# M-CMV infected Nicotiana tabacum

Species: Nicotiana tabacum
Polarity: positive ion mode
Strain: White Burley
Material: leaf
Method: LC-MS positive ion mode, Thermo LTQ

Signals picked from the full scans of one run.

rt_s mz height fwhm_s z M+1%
342 879.9 8.4e4 16 - -
342 696.0 8.2e4 5 - -
342 785.8 7.3e4 2 1 51
342 905.3 5.4e4 3 - -
342 288.6 3.0e4 3 - -
342 349.5 3.0e4 4 - -
342 352.2 3.0e4 3 - -
342 354.3 2.9e4 2 - -
342 926.7 2.4e4 15 - -
342 982.2 2.3e4 7 - -
342 865.4 2.0e4 2 1 70
342 952.0 1.9e4 6 - -
342 855.9 1.8e4 19 - -
342 730.7 1.8e4 8 - -
342 764.1 1.8e4 6 - -
342 938.8 1.7e4 13 - -
342 702.6 5.9e4 16 - -
342 670.9 5.4e4 11 - -
342 300.5 3.9e4 3 - -
342 929.5 3.5e4 3 - -
342 298.3 2.0e4 3 - -
342 643.5 1.6e4 3 - -
342 840.5 1.6e4 6 1 62
343 904.7 8.3e4 3 - -
343 835.1 6.3e4 6 1 77
343 601.5 4.7e4 2 1 42
343 885.9 4.2e4 3 - -
343 824.6 3.6e4 3 1 73
343 936.2 3.0e4 9 - -
343 872.7 2.8e4 9 - -
343 916.1 2.0e4 4 - -
343 278.4 8.2e4 2 - -
343 686.3 7.3e4 4 - -
343 959.7 2.4e4 4 1 90
343 565.8 2.2e4 2 1 40
343 233.3 2.0e4 2 - -
343 937.7 2.0e4 5 - -
343 669.4 1.9e4 9 - -
343 762.5 1.9e4 7 - -
343 544.4 1.8e4 2 - -
344 703.8 7.8e4 7 - -
344 704.9 6.9e4 10 - -
344 880.9 6.3e4 15 - -
344 832.3 5.7e4 5 - -
344 357.4 5.6e4 2 1 24
344 913.5 5.6e4 26 - -
344 833.5 5.4e4 7 - -
344 317.3 5.0e4 2 - -
344 568.2 3.5e4 2 1 40
344 334.3 3.1e4 2 - -
344 908.9 2.4e4 5 - -
344 666.6 2.1e4 6 - -
344 809.7 1.5e4 3 - -
344 834.3 5.9e4 5 - -
344 812.6 4.6e4 11 - -
344 680.1 3.1e4 12 - -
344 882.8 2.7e4 13 - -
344 987.2 2.7e4 2 - -
344 948.8 2.1e4 11 - -
344 722.8 2.0e4 7 1 57
344 803.8 1.8e4 6 - -
344 894.8 1.6e4 2 - -
345 828.8 4.3e4 4 - -
345 687.4 4.2e4 4 1 51
345 929.7 4.0e4 5 - -
345 887.5 3.7e4 16 - -
345 970.5 1.9e4 3 - -
345 598.8 1.9e4 3 - -
345 863.6 1.8e4 5 - -
345 745.7 1.6e4 8 - -
345 990.1 1.5e4 3 - -
345 304.2 8.4e4 28 - -
345 783.8 6.9e4 3 1 45
345 831.9 5.7e4 8 - -
345 878.0 5.0e4 9 - -
345 785.8 4.9e4 3 - -
345 854.9 3.4e4 7 - -
345 668.6 3.0e4 2 - -
345 778.4 2.4e4 4 - -
345 780.5 2.2e4 8 - -
345 448.2 2.1e4 3 - -
345 847.8 2.0e4 3 - -
345 947.7 1.8e4 9 - -
345 649.6 3.9e4 11 - -
345 634.6 3.7e4 3 - -
345 299.2 3.0e4 3 - -
345 991.6 1.8e4 3 - -
345 346.4 1.7e4 4 - -
346 909.8 8.4e4 18 1 82
346 999.5 5.9e4 3 - -
346 790.6 5.0e4 15 - -
346 568.6 2.6e4 3 - -
346 635.2 2.4e4 1 - -
346 997.9 2.3e4 4 - -
346 679.3 2.2e4 5 - -
346 599.4 1.9e4 3 - -
346 963.1 1.7e4 9 - -
346 746.8 1.7e4 4 - -
346 980.1 1.6e4 9 - -
346 421.2 5.3e4 2 1 36
346 848.7 4.4e4 7 - -
346 678.9 3.1e4 4 - -
346 908.6 2.9e4 4 - -
346 998.7 2.5e4 9 - -
346 958.3 2.3e4 6 - -
346 873.8 2.3e4 17 - -
346 750.6 2.2e4 2 - -
346 779.5 2.1e4 5 - -
346 792.9 1.8e4 7 - -
347 681.2 7.9e4 5 - -
347 902.0 7.7e4 10 - -
347 695.1 3.2e4 2 - -
347 677.7 3.1e4 2 - -
347 954.7 2.7e4 5 - -
347 666.5 2.2e4 15 - -
347 915.7 2.2e4 10 - -
347 676.8 2.2e4 5 - -
347 709.1 2.0e4 3 - -
347 980.7 1.9e4 4 - -
347 952.8 1.7e4 14 - -
347 707.9 1.7e4 12 - -
347 897.6 1.6e4 9 - -
347 996.9 1.6e4 12 - -
347 797.8 4.1e4 4 - -
347 808.8 2.8e4 6 - -
347 892.7 2.3e4 4 - -
347 822.8 2.2e4 10 - -
347 796.8 2.1e4 8 - -
347 90.1 1.9e4 29 - -
347 985.3 1.6e4 3 - -
347 899.8 1.6e4 10 - -
347 896.5 1.6e4 3 - -
347 710.0 1.5e4 4 - -
348 648.6 8.1e4 9 - -
348 973.8 4.4e4 4 1 70
348 601.5 3.9e4 2 - -
348 949.7 2.4e4 7 - -
348 921.0 1.9e4 3 - -
348 736.6 1.9e4 4 1 72
348 968.4 1.6e4 5 - -
348 379.5 3.6e4 3 1 21
348 883.8 3.5e4 8 - -
348 851.8 3.1e4 13 - -
348 827.8 2.8e4 2 - -
348 969.6 2.2e4 6 - -
348 872.8 2.1e4 13 - -
349 374.3 4.7e4 3 1 35
349 832.8 4.2e4 6 - -
349 159.0 4.0e4 34 - -
349 295.9 3.2e4 13 - -
349 303.5 2.6e4 4 - -
349 787.8 2.3e4 9 - -
349 390.8 2.1e4 3 - -
349 960.2 1.9e4 3 - -
349 340.7 2.6e4 3 - -
349 937.9 2.3e4 11 - -
349 863.4 2.0e4 5 - -
349 983.3 1.5e4 4 - -
350 524.6 5.2e4 3 1 28
350 903.0 5.1e4 6 - -
350 548.3 4.7e4 2 1 47
350 930.6 4.4e4 8 - -
350 896.7 2.6e4 3 - -
350 546.5 2.5e4 2 - -
350 918.0 2.1e4 19 1 84
350 597.7 1.9e4 4 - -
350 953.9 1.8e4 5 - -
350 826.4 2.1e4 4 - -
350 504.4 2.0e4 3 - -
350 669.4 1.7e4 13 - -
350 935.9 5.8e4 5 - -
350 931.8 5.6e4 19 - -
350 646.9 2.4e4 4 - -
350 835.5 2.4e4 4 - -
350 556.4 2.1e4 2 - -
351 408.3 4.5e4 2 - -
351 956.3 2.4e4 3 - -
351 366.7 2.3e4 3 - -
351 856.6 1.5e4 8 1 54
351 228.3 8.6e4 2 1 17
351 912.8 3.9e4 3 - -
351 244.2 3.7e4 2 1 27
351 872.0 2.0e4 3 - -
351 463.4 1.6e4 5 - -
352 809.2 3.3e4 3 - -
352 697.6 2.7e4 4 - -
352 884.7 2.7e4 16 - -
352 440.3 2.4e4 2 - -
352 954.2 2.3e4 13 - -
352 924.8 2.2e4 12 - -
352 923.8 1.8e4 15 - -
352 833.7 1.8e4 5 - -
352 469.6 1.8e4 3 - -
352 661.7 1.7e4 6 - -
352 886.6 6.1e4 13 - -
352 360.3 5.0e4 4 1 28
352 464.0 4.7e4 3 1 39
352 808.5 3.8e4 2 - -
352 809.9 2.9e4 5 - -
352 928.5 2.7e4 5 - -
